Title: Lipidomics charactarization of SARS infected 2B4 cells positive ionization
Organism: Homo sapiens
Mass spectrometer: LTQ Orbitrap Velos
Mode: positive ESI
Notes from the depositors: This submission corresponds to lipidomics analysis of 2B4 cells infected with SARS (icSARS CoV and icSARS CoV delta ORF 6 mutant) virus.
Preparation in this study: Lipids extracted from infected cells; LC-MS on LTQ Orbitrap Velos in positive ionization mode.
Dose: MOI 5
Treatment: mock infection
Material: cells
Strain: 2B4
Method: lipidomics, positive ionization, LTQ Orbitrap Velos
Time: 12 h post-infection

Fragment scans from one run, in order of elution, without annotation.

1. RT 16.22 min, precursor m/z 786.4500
[153.0118, 999]
[151.0148, 307]
[291.2303, 277]
[247.2042, 239]
[165.0900, 114]
[121.0642, 95]
[147.0798, 84]
[133.0851, 74]
[152.0185, 66]
[197.0377, 65]

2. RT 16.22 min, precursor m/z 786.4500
[769.4212, 999]
[291.1724, 631]
[285.0291, 482]
[768.5097, 381]
[335.2192, 344]
[643.2910, 263]
[329.0479, 182]
[283.0294, 170]
[247.1558, 164]
[292.1940, 145]

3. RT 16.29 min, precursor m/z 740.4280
[723.4128, 999]
[291.1725, 693]
[283.0214, 588]
[597.2484, 418]
[335.2144, 387]
[327.0241, 210]
[247.1666, 174]
[722.4657, 128]
[194.9782, 121]
[239.0057, 116]

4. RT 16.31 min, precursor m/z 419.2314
[363.1497, 999]
[401.1912, 118]
[159.0443, 44]
[389.1552, 19]
[383.2121, 11]

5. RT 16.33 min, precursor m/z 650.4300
[633.4246, 999]
[632.4070, 430]
[453.2057, 89]
[292.1657, 76]
[615.3376, 67]
[235.0362, 65]
[291.1033, 64]
[506.2664, 54]
[507.2496, 49]
[259.1790, 48]

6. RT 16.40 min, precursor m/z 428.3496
[299.0021, 999]
[355.1761, 934]
[411.1825, 409]
[354.4135, 359]
[410.1959, 304]
[382.2117, 192]
[397.2583, 164]
[318.8910, 143]
[341.0475, 122]
[243.1287, 115]

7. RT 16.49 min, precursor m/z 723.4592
[572.4055, 999]
[296.1627, 552]
[484.3438, 529]
[632.4467, 504]
[440.3160, 470]
[340.2080, 414]
[471.3117, 394]
[706.4645, 384]
[515.3484, 333]
[427.3154, 266]

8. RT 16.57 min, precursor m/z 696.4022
[679.3604, 999]
[553.2117, 721]
[291.1553, 662]
[283.0134, 561]
[335.1797, 344]
[150.9437, 308]
[327.0141, 199]
[247.1346, 137]
[696.3971, 124]
[238.9645, 108]

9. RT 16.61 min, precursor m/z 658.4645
[244.1861, 999]
[641.4385, 995]
[640.3602, 100]
[623.3782, 86]
[642.3931, 66]
[459.2268, 64]
[553.4407, 45]
[507.2805, 34]
[574.2552, 33]
[493.2198, 30]

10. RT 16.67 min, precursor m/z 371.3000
[354.2193, 999]
[228.0656, 419]
[227.0709, 351]
[353.2970, 131]
[315.1330, 57]
[355.0338, 38]
[259.0642, 13]
[314.1436, 12]
[325.1938, 11]

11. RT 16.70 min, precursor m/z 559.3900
[542.3322, 999]
[418.2532, 180]
[499.3394, 152]
[416.2265, 77]
[417.2626, 46]
[541.3777, 44]
[543.0196, 36]
[503.3370, 11]

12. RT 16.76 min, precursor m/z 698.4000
[681.3228, 999]
[291.1603, 562]
[555.2125, 531]
[285.0269, 456]
[335.1916, 315]
[152.9133, 279]
[329.0576, 160]
[247.1498, 111]
[241.0290, 103]
[292.1728, 75]
